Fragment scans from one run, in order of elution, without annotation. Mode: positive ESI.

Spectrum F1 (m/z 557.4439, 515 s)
111.119 5
115.113 8
118.093 3
131.074 4
132.108 5
133.095 4
163.145 3
173.155 5
175.132 13
209.144 3
213.103 3
235.128 3
263.233 3
283.232 4
291.218 6
298.265 3
311.245 4
314.270 3
327.267 4
465.349 3
493.399 3
557.443 100

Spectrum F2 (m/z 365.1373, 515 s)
95.047 8
165.125 6
167.077 8
184.155 5
233.174 9
237.118 9
243.116 12
247.129 5
251.125 7
315.184 4
323.116 3
336.895 9
349.207 4
362.915 2
363.199 6
363.250 14
363.281 6
365.140 100

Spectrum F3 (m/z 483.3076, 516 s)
87.042 6
93.066 5
125.093 7
177.130 8
191.181 6
209.152 4
210.158 4
225.219 6
226.138 4
229.138 6
237.124 7
291.267 5
299.228 5
311.259 6
325.290 6
366.291 5
367.280 5
411.362 5
453.306 6
480.376 15
481.406 4
483.311 100

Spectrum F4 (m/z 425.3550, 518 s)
95.080 8
97.055 9
107.077 9
137.047 8
149.074 9
163.170 8
165.117 8
170.113 7
181.007 8
184.160 20
189.155 9
207.165 9
214.156 9
226.181 9
226.202 10
267.207 18
296.286 9
324.365 7
363.207 8
391.189 8
423.328 11
425.352 100

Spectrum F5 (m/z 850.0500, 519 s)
117.083 16
153.090 14
189.136 13
228.902 14
229.124 14
232.911 30
247.925 14
248.913 15
271.935 18
319.926 16
359.969 15
427.302 15
460.963 19
523.965 21
655.934 28
656.023 14
675.953 15
807.969 100
808.074 52
808.973 20
847.490 15
848.457 16

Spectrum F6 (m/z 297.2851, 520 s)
83.083 15
97.094 100
111.115 79
115.070 80
127.075 57
143.108 74
149.828 15
177.158 54
181.159 73
193.157 53
195.201 64
233.218 75
247.239 84
251.157 49
253.214 81
265.249 94
295.190 86

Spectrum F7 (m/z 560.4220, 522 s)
99.080 5
101.095 10
115.073 10
115.111 63
116.115 6
117.090 100
118.093 5
135.099 3
173.116 3
173.153 77
174.156 9
175.132 68
176.135 5
231.196 9
233.173 45
234.176 7
291.216 23
292.216 3
349.261 5
350.260 3
367.265 4
407.299 3

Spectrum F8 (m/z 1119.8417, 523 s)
115.112 30
117.095 8
159.140 7
173.153 100
174.155 12
175.131 11
191.128 5
191.166 8
231.193 37
249.204 19
289.239 12
291.212 13
307.255 15
347.277 11
349.256 7
365.292 13
405.327 6
407.298 5
423.336 7
463.359 4
771.572 6
1119.825 27

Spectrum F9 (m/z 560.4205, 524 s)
99.079 6
109.065 5
115.073 26
115.111 76
117.089 90
173.151 78
174.158 13
175.132 100
176.138 6
189.146 5
215.166 6
231.156 9
233.176 49
234.185 10
291.212 36
349.255 18
367.258 8
391.201 7
407.296 11
408.305 5
503.149 5
541.404 6

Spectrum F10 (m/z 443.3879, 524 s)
95.087 24
121.103 12
125.090 15
135.118 14
149.131 20
150.134 14
161.137 14
166.062 14
173.137 16
177.161 13
191.180 19
193.160 15
215.176 28
217.194 14
219.214 14
229.194 13
397.386 14
407.372 25
425.381 100
426.378 26
427.395 27
443.394 55

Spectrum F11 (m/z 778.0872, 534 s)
87.042 13
93.069 6
95.078 5
154.075 5
175.138 5
179.139 6
227.200 7
255.237 6
281.249 9
295.261 6
300.288 6
349.269 5
426.257 5
491.286 6
561.975 7
693.991 100
694.981 12
736.046 15
737.037 10
774.570 6
775.592 7
778.082 30

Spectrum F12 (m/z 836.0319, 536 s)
81.030 32
115.111 24
117.089 19
118.093 25
166.081 13
171.137 18
173.153 94
175.131 12
177.152 12
231.201 18
232.924 19
241.211 13
243.186 19
289.241 24
330.236 15
429.275 22
561.333 13
675.982 20
693.998 14
781.561 13
807.993 38
836.036 100

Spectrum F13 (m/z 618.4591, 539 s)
99.078 4
101.095 14
115.074 12
115.111 78
116.115 8
117.090 100
118.095 5
159.139 3
173.153 89
174.156 11
175.132 75
176.136 9
231.197 14
232.197 3
233.175 50
234.179 5
291.216 23
292.217 4
349.258 13
407.301 10
465.339 5
523.383 3

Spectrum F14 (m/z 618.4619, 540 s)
99.079 4
101.095 11
115.076 14
115.111 77
116.114 6
117.090 100
118.094 8
157.123 3
159.138 4
173.153 96
174.156 12
175.133 84
176.135 7
231.195 19
232.197 3
233.174 52
234.178 7
291.216 26
292.219 5
349.259 13
407.302 8
465.344 4

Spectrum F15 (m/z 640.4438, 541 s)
115.110 6
117.090 6
159.138 5
173.152 32
174.157 7
175.132 5
231.192 12
249.205 7
265.142 6
291.216 8
301.223 5
307.258 7
309.217 5
330.744 5
353.209 7
365.299 7
371.237 6
411.359 5
429.267 9
448.247 5
637.968 10
640.449 100

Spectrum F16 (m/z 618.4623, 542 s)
99.079 4
101.096 11
115.075 13
115.111 76
116.115 6
117.090 100
118.093 6
159.136 3
173.153 92
174.153 9
175.132 90
176.136 8
231.159 3
231.195 17
232.194 4
233.174 54
234.179 8
291.216 21
292.216 3
349.258 14
407.300 7
465.343 4

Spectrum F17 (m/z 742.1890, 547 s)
87.044 25
101.058 12
117.089 16
167.054 20
173.117 13
175.134 40
221.093 11
239.092 23
281.054 15
283.035 12
299.060 100
300.060 17
355.058 23
356.070 21
359.036 19
369.114 11
429.087 29
430.101 12
503.101 59
504.102 18
505.116 11
506.103 22

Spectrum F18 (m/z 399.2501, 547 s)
111.076 22
114.087 14
141.089 20
147.115 8
163.079 26
179.107 18
199.070 37
247.165 4
251.154 15
267.129 18
284.147 19
296.298 32
299.160 53
301.171 25
323.225 18
339.199 18
379.315 12
397.147 17
397.335 8
397.380 8
399.256 100

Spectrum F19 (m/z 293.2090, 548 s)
101.058 21
133.965 100
203.142 5
205.135 25
209.121 25
215.146 38
277.184 25

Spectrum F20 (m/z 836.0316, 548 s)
99.082 15
101.094 20
115.113 21
117.091 47
173.154 46
175.133 56
176.129 19
223.104 15
233.175 77
234.186 18
241.216 18
269.246 14
279.162 14
291.216 15
292.221 18
319.933 21
389.247 20
563.377 22
737.503 15
807.996 39
833.558 18
836.034 100

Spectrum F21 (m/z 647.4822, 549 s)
101.095 12
115.074 9
115.111 63
116.114 7
117.090 98
118.093 5
159.136 4
173.152 100
174.156 9
175.132 81
176.135 9
231.195 22
233.174 56
234.178 6
291.215 21
292.219 5
309.222 3
349.256 13
350.263 4
407.298 6
408.302 4
465.339 4

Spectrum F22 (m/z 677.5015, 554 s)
101.095 11
115.074 11
115.111 65
117.091 61
159.137 19
173.152 100
174.160 18
175.133 56
176.134 7
191.164 7
231.159 7
231.199 35
232.196 6
233.172 37
234.181 13
249.215 7
291.213 17
349.257 16
407.299 6
465.339 8
581.420 8
582.425 7

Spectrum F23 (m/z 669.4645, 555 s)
87.043 9
115.111 35
117.091 14
173.152 50
174.154 5
212.093 5
214.155 8
227.204 6
231.193 31
268.998 5
272.193 13
273.207 11
281.254 10
291.219 9
301.721 5
498.258 5
543.388 6
545.364 6
666.468 7
666.999 22
667.508 14
669.467 100

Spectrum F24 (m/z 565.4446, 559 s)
91.051 18
111.081 15
117.087 43
175.136 13
187.152 13
234.231 16
243.182 15
261.224 19
263.251 17
269.247 17
283.287 33
295.231 19
310.310 19
311.253 21
317.162 15
339.292 20
368.254 14
450.380 13
475.172 15
548.500 31
563.454 33
565.444 100

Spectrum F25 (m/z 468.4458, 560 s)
94.071 14
111.114 14
173.010 11
179.188 13
201.103 12
201.170 11
213.200 13
214.861 11
226.215 100
227.226 11
230.206 12
240.233 47
241.252 11
244.229 37
245.227 10
254.264 11
258.241 14
295.181 10
300.281 10
451.213 11
466.138 13
466.389 10

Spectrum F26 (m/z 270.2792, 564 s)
176.070 36
176.143 93
200.198 90
201.131 30
233.149 100
251.193 64
253.064 77
257.214 30

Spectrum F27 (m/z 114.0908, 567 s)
113.061 15
114.053 6
114.091 100
114.155 5

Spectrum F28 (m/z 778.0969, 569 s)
111.089 8
157.129 10
175.134 7
199.167 8
207.212 8
215.166 6
219.130 7
227.205 10
254.224 10
273.140 6
281.248 15
337.940 7
429.954 9
458.004 9
541.969 10
561.969 17
693.992 100
694.995 32
696.027 7
736.038 57
737.041 12
778.093 39

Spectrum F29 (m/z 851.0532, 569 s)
115.075 5
115.110 7
117.093 12
173.158 5
175.134 6
203.136 8
227.207 5
231.196 6
233.180 7
245.943 6
253.214 8
299.938 5
320.920 5
339.941 4
543.975 7
563.964 8
655.966 5
675.979 11
676.007 11
808.008 100
809.013 20
851.058 10

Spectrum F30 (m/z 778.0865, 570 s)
99.077 9
173.149 10
175.148 12
176.150 8
253.237 9
254.228 10
274.987 9
313.221 9
317.959 14
412.422 11
429.933 11
449.947 11
469.972 11
519.989 8
541.956 13
561.984 14
581.991 9
693.983 100
694.975 13
736.005 16
736.060 31
778.079 33

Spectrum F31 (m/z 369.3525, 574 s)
93.072 48
95.084 100
108.094 46
114.088 45
123.061 29
150.138 39
153.168 37
161.140 44
174.139 34
175.140 36
203.190 28
215.183 46
219.206 38
229.145 39
243.218 47
259.243 36
268.282 33
274.170 32
302.313 37
333.217 30
355.070 32
367.131 42

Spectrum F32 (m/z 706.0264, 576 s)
99.079 6
101.095 13
115.074 10
115.111 71
116.115 12
117.092 90
118.094 8
157.126 6
173.157 100
174.160 9
175.135 64
176.138 7
231.167 6
231.196 12
233.179 56
234.189 10
281.252 11
291.224 26
349.268 15
350.269 5
407.312 9
465.353 6

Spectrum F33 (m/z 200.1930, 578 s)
102.080 100
109.107 96
139.101 82
181.096 71

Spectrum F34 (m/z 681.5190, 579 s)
117.093 61
203.117 45
211.157 45
255.215 50
281.221 44
282.237 100
283.220 44
291.191 61
311.241 40
338.115 39
366.082 45
389.321 52
396.382 50
401.109 45
427.289 45
439.163 65
445.282 45
569.288 51
597.927 73
635.980 55
639.967 46
679.490 57

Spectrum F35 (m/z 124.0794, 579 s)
107.093 100

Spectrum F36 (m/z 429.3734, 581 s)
149.095 9
164.071 13
165.089 100
165.135 12
166.095 13
172.094 10
175.109 8
177.091 11
192.107 23
205.125 19
206.117 11
215.139 12
219.137 10
219.172 7
230.190 9
239.126 7
243.153 11
270.239 8
360.272 8
387.328 12
427.300 9
427.390 8

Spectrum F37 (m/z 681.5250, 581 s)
95.090 40
115.083 43
131.034 41
175.111 37
221.195 31
234.150 48
240.247 49
241.192 41
251.141 39
256.280 36
281.257 34
292.272 46
335.916 41
363.236 52
409.431 36
451.492 37
569.306 32
599.971 67
678.414 54
679.443 40
679.485 100
679.524 66

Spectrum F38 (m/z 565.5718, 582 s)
95.078 13
115.074 13
117.093 19
125.067 11
133.093 13
191.173 12
212.196 13
255.246 10
281.300 20
282.287 100
283.259 22
299.302 14
300.312 11
301.186 10
309.330 17
310.312 71
311.297 12
311.324 16
313.266 11
327.347 25
353.269 12
565.578 76

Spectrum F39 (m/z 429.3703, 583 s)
85.106 21
95.080 20
109.099 33
111.090 24
126.109 19
149.066 26
161.052 25
163.073 26
163.096 24
163.123 20
165.089 100
179.114 19
185.162 24
203.115 18
206.128 24
261.183 18
289.225 19
303.259 28
317.245 26
405.329 29
427.222 21
427.362 23

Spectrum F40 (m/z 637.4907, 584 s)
107.100 54
117.098 49
179.092 85
183.169 55
236.258 56
243.197 64
256.221 52
281.244 86
288.904 100
299.144 71
322.308 68
383.287 61
451.471 65
572.139 53
581.346 54
618.545 85
618.615 89
618.658 81
621.455 59
633.561 53
634.638 52
635.436 61

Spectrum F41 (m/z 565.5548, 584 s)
97.109 15
117.088 16
129.055 11
141.085 13
161.127 11
215.163 13
266.298 12
278.314 18
281.309 12
282.272 100
283.266 19
299.299 29
309.339 12
310.309 84
310.364 15
311.304 34
311.333 25
314.196 16
327.338 44
353.270 12
544.528 13
562.332 14

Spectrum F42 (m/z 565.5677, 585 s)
87.043 18
95.089 18
101.095 17
196.187 19
211.183 15
264.283 12
278.285 26
281.302 40
282.249 42
282.283 90
283.287 15
284.306 19
285.219 14
299.310 22
300.304 15
309.322 15
310.315 96
311.313 13
327.340 41
547.553 13
563.332 13
565.575 100

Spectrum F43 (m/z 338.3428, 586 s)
109.097 22
113.096 23
124.085 15
147.115 16
163.153 17
177.171 10
178.165 12
207.039 14
265.115 9
273.256 4
275.203 12
281.135 12
291.179 6
303.156 9
320.234 7
338.344 100

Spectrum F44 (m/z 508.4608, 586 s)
177.109 7
196.033 8
226.207 39
226.229 27
227.220 18
244.219 15
244.249 7
253.264 16
254.246 100
255.251 12
257.239 8
272.262 18
281.278 11
282.272 43
283.280 12
285.296 7
295.153 6
298.268 6
299.304 7
300.291 10
417.078 6
508.466 11

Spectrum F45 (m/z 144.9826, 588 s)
104.066 38
121.962 100
131.958 43

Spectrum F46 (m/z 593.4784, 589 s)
141.126 5
149.133 6
173.118 5
175.122 6
211.204 6
233.154 5
265.253 5
269.236 5
278.199 6
285.118 11
309.341 8
310.314 15
311.260 7
330.189 9
337.083 5
419.028 5
476.404 5
480.467 6
505.333 6
575.606 6
577.528 7
593.486 100

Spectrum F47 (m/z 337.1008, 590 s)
95.082 9
184.159 2
195.165 10
256.268 6
300.196 8
302.212 6
307.092 7
319.335 5
321.304 11
335.190 11
335.218 8
337.102 100

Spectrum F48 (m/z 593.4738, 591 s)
87.045 100
115.115 68
119.087 83
193.160 46
213.124 53
242.120 59
265.154 46
279.110 48
279.156 54
310.308 52
310.337 99
311.295 49
327.343 46
335.173 54
337.094 55
354.256 51
381.252 58
381.306 52
382.316 48
387.239 52
577.462 59
591.506 56

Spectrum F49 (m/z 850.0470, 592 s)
167.951 13
210.886 13
238.154 14
256.215 14
299.930 25
304.243 18
319.959 17
408.908 16
431.952 13
451.953 21
494.003 14
521.983 14
523.983 14
656.082 15
656.945 16
675.946 20
696.023 15
807.939 81
808.037 100
808.951 15
808.996 20
809.066 24

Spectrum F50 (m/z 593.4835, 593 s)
83.084 70
93.068 65
123.078 71
182.920 55
213.152 37
266.247 65
269.241 62
275.148 58
279.154 100
281.149 70
291.217 65
308.298 53
315.299 56
325.117 44
337.216 49
353.146 55
355.275 73
381.200 49
490.425 52
572.232 45
591.322 39
591.376 40

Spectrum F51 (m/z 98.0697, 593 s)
98.063 100

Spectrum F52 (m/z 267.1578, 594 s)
135.073 11
167.080 3
199.038 6
207.131 7
249.138 10
250.147 9
267.155 100

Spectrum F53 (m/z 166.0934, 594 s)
121.068 17
124.103 11
125.070 8
126.066 16
149.102 12
166.096 100

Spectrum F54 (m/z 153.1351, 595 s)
152.097 13
152.107 15
153.083 9
153.130 100
153.189 2

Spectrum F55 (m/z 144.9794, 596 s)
102.097 2
103.946 10
121.972 100
122.966 4
123.965 2
131.935 4
131.972 8
132.979 2

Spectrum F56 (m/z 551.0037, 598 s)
115.961 60
117.959 64
119.948 25
133.972 100
155.983 23
166.943 27
183.960 26
228.909 43
229.932 23
232.925 43
243.873 22
246.934 30
319.933 29
342.950 24
362.923 31
376.248 23
417.747 24
417.848 23
453.939 24
528.997 24
536.979 34
545.943 24

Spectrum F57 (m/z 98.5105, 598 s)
87.001 100
90.942 20

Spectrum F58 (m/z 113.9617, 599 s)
90.946 19
102.954 2
103.953 4
104.951 2
108.957 2
113.962 100

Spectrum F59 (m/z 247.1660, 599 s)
124.083 100
125.091 25
127.872 6
165.110 2
179.985 7
189.109 7
205.043 5
206.759 2
219.165 6
223.967 6
224.933 10
226.908 8
236.028 9
238.898 6
247.163 83

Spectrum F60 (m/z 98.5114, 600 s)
77.993 18
81.939 13
87.004 100
90.008 13
90.947 8
96.008 18
97.005 5

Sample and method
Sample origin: Homo sapiens
MS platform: maXis
Preparation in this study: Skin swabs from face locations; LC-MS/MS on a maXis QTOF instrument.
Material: facial skin swab
Treatment: Colgate facial cleanser
Time: day 1, 4 hours after first use
Title: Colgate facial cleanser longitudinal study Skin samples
